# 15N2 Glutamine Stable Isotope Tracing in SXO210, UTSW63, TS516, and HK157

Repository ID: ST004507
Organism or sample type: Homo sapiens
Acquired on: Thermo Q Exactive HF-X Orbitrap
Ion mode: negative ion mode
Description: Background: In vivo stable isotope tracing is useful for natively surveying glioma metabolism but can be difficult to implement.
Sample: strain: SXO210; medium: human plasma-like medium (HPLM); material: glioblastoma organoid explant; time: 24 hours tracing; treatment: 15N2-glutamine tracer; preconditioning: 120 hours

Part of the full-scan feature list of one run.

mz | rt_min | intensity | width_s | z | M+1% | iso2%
291.200 | 1.11 | 1.0e6 | 9 | - | - | -
281.256 | 1.11 | 9.4e5 | 7 | - | - | -
416.022 | 1.11 | 9.1e5 | 9 | - | - | -
499.364 | 1.11 | 8.4e5 | 8 | - | - | -
337.311 | 1.11 | 7.5e5 | 11 | - | - | -
295.264 | 1.11 | 7.3e5 | 12 | - | - | -
243.179 | 1.11 | 7.2e5 | 6 | - | - | -
281.142 | 1.11 | 7.2e5 | 11 | - | - | -
270.101 | 1.11 | 6.8e5 | 7 | - | - | -
283.302 | 1.11 | 6.5e5 | 14 | - | - | -
283.239 | 1.11 | 6.1e5 | 14 | - | - | -
300.939 | 1.11 | 5.9e5 | 8 | - | - | -
132.868 | 1.11 | 5.7e5 | 8 | - | - | -
395.389 | 1.11 | 4.8e5 | 7 | - | - | -
265.228 | 1.11 | 4.2e5 | 7 | - | - | -
341.269 | 1.13 | 9.9e5 | 9 | - | - | -
164.061 | 1.13 | 9.6e5 | 36 | - | - | -
353.342 | 1.13 | 9.3e5 | 10 | - | - | -
218.986 | 1.13 | 9.0e5 | 8 | - | - | -
425.258 | 1.13 | 8.5e5 | 8 | - | - | -
225.007 | 1.13 | 6.6e5 | 15 | - | - | -
769.502 | 1.13 | 6.3e5 | 7 | - | - | -
300.490 | 1.13 | 6.2e5 | 10 | - | - | -
212.979 | 1.13 | 6.2e5 | 5 | - | - | -
326.270 | 1.13 | 6.0e5 | 9 | - | - | -
397.332 | 1.13 | 5.9e5 | 11 | - | - | -
294.243 | 1.13 | 5.8e5 | 8 | - | - | -
121.031 | 1.13 | 5.8e5 | 5 | - | - | -
70.313 | 1.13 | 5.2e5 | 10 | - | - | -
256.179 | 1.13 | 4.6e5 | 7 | - | - | -
79.957 | 1.13 | 4.6e5 | 20 | - | - | -
166.040 | 1.13 | 4.3e5 | 25 | - | - | -
367.231 | 1.13 | 3.9e5 | 10 | - | - | -
70.314 | 1.13 | 3.7e5 | 17 | - | - | -
71.068 | 1.13 | 3.5e5 | 9 | - | - | -
211.134 | 1.15 | 1.0e6 | 9 | - | - | -
317.249 | 1.15 | 1.0e6 | 17 | - | - | -
498.321 | 1.15 | 9.1e5 | 12 | - | - | -
367.216 | 1.15 | 8.3e5 | 11 | - | - | -
107.956 | 1.15 | 8.2e5 | 9 | - | - | -
70.818 | 1.15 | 7.8e5 | 12 | - | - | -
379.252 | 1.15 | 7.7e5 | 12 | - | - | -
537.489 | 1.15 | 6.4e5 | 12 | - | - | -
369.301 | 1.15 | 6.3e5 | 16 | - | - | -
795.518 | 1.15 | 5.6e5 | 12 | - | - | -
821.534 | 1.15 | 5.1e5 | 8 | - | - | -
79.957 | 1.15 | 5.0e5 | 14 | - | - | -
567.535 | 1.15 | 4.6e5 | 7 | - | - | -
411.242 | 1.15 | 4.6e5 | 9 | - | - | -
77.793 | 1.15 | 4.2e5 | 14 | - | - | -
395.247 | 1.16 | 8.1e5 | 12 | - | - | -
327.163 | 1.16 | 6.8e5 | 14 | - | - | -
441.252 | 1.16 | 6.3e5 | 12 | - | - | -
870.586 | 1.16 | 5.8e5 | 26 | - | - | -
72.993 | 1.16 | 5.4e5 | 15 | - | - | -
281.121 | 1.16 | 5.1e5 | 7 | - | - | -
145.050 | 1.16 | 4.7e5 | 15 | - | - | -
77.833 | 1.16 | 3.5e5 | 7 | - | - | -
281.337 | 1.18 | 1.0e6 | 14 | - | - | -
341.179 | 1.18 | 8.8e5 | 14 | - | - | -
226.181 | 1.18 | 7.9e5 | 15 | - | - | -
339.181 | 1.18 | 6.6e5 | 18 | - | - | -
313.238 | 1.18 | 6.6e5 | 9 | - | - | -
283.245 | 1.18 | 6.5e5 | 14 | - | - | -
315.254 | 1.18 | 6.4e5 | 12 | - | - | -
300.152 | 1.18 | 5.9e5 | 7 | - | - | -
284.358 | 1.18 | 5.6e5 | 7 | - | - | -
155.071 | 1.18 | 5.4e5 | 20 | - | - | -
138.941 | 1.18 | 5.1e5 | 141 | - | - | -
184.984 | 1.18 | 4.8e5 | 232 | - | - | -
199.134 | 1.18 | 4.7e5 | 19 | - | - | -
312.254 | 1.18 | 4.4e5 | 19 | - | - | -
381.337 | 1.18 | 4.2e5 | 8 | - | - | -
77.810 | 1.18 | 3.7e5 | 14 | - | - | -
295.227 | 1.20 | 9.7e5 | 10 | - | - | -
762.508 | 1.20 | 8.9e5 | 21 | - | - | -
281.258 | 1.20 | 8.7e5 | 14 | - | - | -
768.550 | 1.20 | 7.2e5 | 11 | - | - | -
673.481 | 1.20 | 7.0e5 | 25 | - | - | -
344.135 | 1.20 | 5.3e5 | 15 | - | - | -
342.199 | 1.20 | 5.1e5 | 16 | - | - | -
157.087 | 1.20 | 5.0e5 | 16 | - | - | -
112.051 | 1.20 | 4.9e5 | 24 | - | - | -
163.064 | 1.20 | 4.7e5 | 12 | - | - | -
239.201 | 1.22 | 1.0e6 | 14 | - | - | -
325.166 | 1.22 | 1.0e6 | 20 | - | - | -
794.549 | 1.22 | 9.4e5 | 9 | - | - | -
255.266 | 1.22 | 8.9e5 | 17 | - | - | -
283.226 | 1.22 | 7.1e5 | 12 | - | - | -
460.763 | 1.22 | 7.1e5 | 15 | - | - | -
96.960 | 1.22 | 6.9e5 | 11 | - | - | -
792.555 | 1.22 | 6.6e5 | 23 | - | - | -
419.256 | 1.22 | 6.5e5 | 16 | - | - | -
226.189 | 1.22 | 5.8e5 | 17 | - | - | -
258.240 | 1.22 | 4.7e5 | 11 | - | - | -
1014.810 | 1.22 | 4.6e5 | 17 | - | - | -
91.022 | 1.24 | 9.8e5 | 26 | - | - | -
848.602 | 1.24 | 9.7e5 | 14 | - | - | -
758.570 | 1.24 | 9.5e5 | 19 | - | - | -
846.587 | 1.24 | 9.3e5 | 24 | - | - | -
332.675 | 1.24 | 7.0e5 | 18 | - | - | -
819.559 | 1.24 | 5.5e5 | 18 | - | - | -
300.262 | 1.24 | 5.4e5 | 9 | - | - | -
311.068 | 1.24 | 5.2e5 | 16 | - | - | -
99.008 | 1.24 | 3.2e5 | 14 | - | - | -
235.137 | 1.26 | 8.5e5 | 11 | - | - | -
149.009 | 1.26 | 7.9e5 | 29 | - | - | -
738.508 | 1.26 | 7.3e5 | 22 | 1 | 49 | -
753.563 | 1.26 | 7.0e5 | 22 | - | - | -
255.207 | 1.26 | 6.9e5 | 19 | - | - | -
255.200 | 1.26 | 5.6e5 | 12 | - | - | -
756.554 | 1.26 | 5.0e5 | 10 | - | - | -
214.189 | 1.26 | 4.8e5 | 16 | - | - | -
846.623 | 1.28 | 8.3e5 | 24 | - | - | -
736.529 | 1.28 | 7.3e5 | 21 | - | - | -
122.033 | 1.28 | 6.9e5 | 28 | - | - | -
844.569 | 1.28 | 5.2e5 | 11 | 1 | 59 | -
101.024 | 1.28 | 4.4e5 | 32 | - | - | -
239.092 | 1.28 | 4.2e5 | 18 | - | - | -
297.134 | 1.28 | 3.2e5 | 14 | - | - | -
283.228 | 1.28 | 3.0e5 | 10 | - | - | -
788.524 | 1.30 | 9.7e5 | 17 | - | - | -
136.948 | 1.30 | 9.5e5 | 152 | - | - | -
277.144 | 1.30 | 8.5e5 | 12 | - | - | -
255.218 | 1.30 | 8.5e5 | 11 | - | - | -
669.458 | 1.30 | 7.7e5 | 17 | - | - | -
134.894 | 1.30 | 6.7e5 | 15 | - | - | -
791.543 | 1.30 | 6.6e5 | 17 | - | - | -
329.152 | 1.30 | 4.0e5 | 19 | - | - | -
135.915 | 1.30 | 3.3e5 | 11 | - | - | -
790.560 | 1.32 | 1.0e6 | 19 | 1 | 55 | -
295.182 | 1.32 | 9.2e5 | 10 | - | - | -
820.598 | 1.32 | 7.2e5 | 23 | - | - | -
868.607 | 1.32 | 5.8e5 | 24 | - | - | -
728.524 | 1.32 | 5.4e5 | 12 | 1 | 47 | -
192.115 | 1.32 | 5.1e5 | 17 | - | - | -
237.080 | 1.32 | 4.9e5 | 20 | - | - | -
740.523 | 1.32 | 4.6e5 | 20 | 1 | 62 | -
293.082 | 1.32 | 4.4e5 | 9 | - | - | -
311.223 | 1.32 | 4.3e5 | 19 | - | - | -
793.559 | 1.32 | 4.2e5 | 14 | - | - | -
267.196 | 1.32 | 3.6e5 | 12 | - | - | -
327.217 | 1.32 | 3.6e5 | 12 | - | - | -
804.576 | 1.32 | 3.2e5 | 15 | - | - | -
164.980 | 1.32 | 3.2e5 | 24 | - | - | -
193.014 | 1.33 | 8.5e5 | 11 | - | - | -
243.196 | 1.33 | 7.8e5 | 18 | - | - | -
285.186 | 1.33 | 7.5e5 | 18 | - | - | -
745.558 | 1.33 | 7.2e5 | 20 | - | - | -
309.170 | 1.33 | 6.7e5 | 15 | - | - | -
842.555 | 1.33 | 6.6e5 | 25 | - | - | -
283.191 | 1.33 | 6.2e5 | 12 | - | - | -
311.126 | 1.33 | 6.1e5 | 15 | - | - | -
769.558 | 1.33 | 4.9e5 | 20 | - | - | -
461.265 | 1.33 | 4.6e5 | 12 | - | - | -
847.590 | 1.33 | 4.4e5 | 20 | - | - | -
272.231 | 1.33 | 2.7e5 | 19 | - | - | -
241.181 | 1.35 | 1.0e6 | 18 | - | - | -
818.556 | 1.35 | 9.6e5 | 24 | - | - | -
193.090 | 1.35 | 8.6e5 | 11 | - | - | -
207.139 | 1.35 | 7.2e5 | 20 | - | - | -
197.154 | 1.35 | 6.6e5 | 24 | - | - | -
724.527 | 1.35 | 5.8e5 | 17 | 1 | 60 | -
83.395 | 1.35 | 5.5e5 | 22 | - | - | -
127.076 | 1.35 | 5.1e5 | 10 | - | - | -
717.527 | 1.35 | 5.0e5 | 24 | - | - | -
847.626 | 1.35 | 5.0e5 | 16 | - | - | -
794.571 | 1.35 | 4.9e5 | 16 | - | - | -
211.170 | 1.35 | 4.0e5 | 11 | - | - | -
533.288 | 1.35 | 4.0e5 | 18 | - | - | -
113.061 | 1.35 | 3.7e5 | 24 | - | - | -
241.108 | 1.35 | 3.6e5 | 12 | - | - | -
285.134 | 1.35 | 3.1e5 | 23 | - | - | -
223.064 | 1.35 | 3.1e5 | 16 | - | - | -
779.579 | 1.37 | 9.6e5 | 25 | - | - | -
743.543 | 1.37 | 8.9e5 | 19 | - | - | -
792.538 | 1.37 | 8.2e5 | 22 | - | - | -
655.443 | 1.37 | 5.9e5 | 10 | - | - | -
701.532 | 1.37 | 4.9e5 | 22 | - | - | -
135.974 | 1.37 | 4.1e5 | 36 | - | - | -
323.234 | 1.37 | 3.8e5 | 12 | - | - | -
182.964 | 1.37 | 3.5e5 | 23 | - | - | -
318.158 | 1.37 | 3.0e5 | 9 | - | - | -
96.009 | 1.37 | 2.9e5 | 28 | - | - | -
674.485 | 1.37 | 2.6e5 | 14 | - | - | -
98.025 | 1.39 | 6.6e5 | 45 | - | - | -
225.226 | 1.39 | 6.5e5 | 15 | - | - | -
165.058 | 1.39 | 6.3e5 | 10 | - | - | -
849.606 | 1.39 | 4.8e5 | 18 | - | - | -
265.157 | 1.39 | 4.2e5 | 16 | - | - | -
99.045 | 1.39 | 3.6e5 | 11 | - | - | -
697.481 | 1.39 | 3.2e5 | 18 | - | - | -
257.212 | 1.39 | 2.8e5 | 25 | - | - | -
163.064 | 1.39 | 2.6e5 | 9 | - | - | -
792.576 | 1.41 | 9.6e5 | 23 | - | - | -
433.332 | 1.41 | 7.8e5 | 25 | - | - | -
270.207 | 1.41 | 5.2e5 | 17 | - | - | -
78.959 | 1.41 | 4.8e5 | 22 | - | - | -
557.288 | 1.41 | 4.4e5 | 19 | - | - | -
531.273 | 1.41 | 4.1e5 | 19 | - | - | -
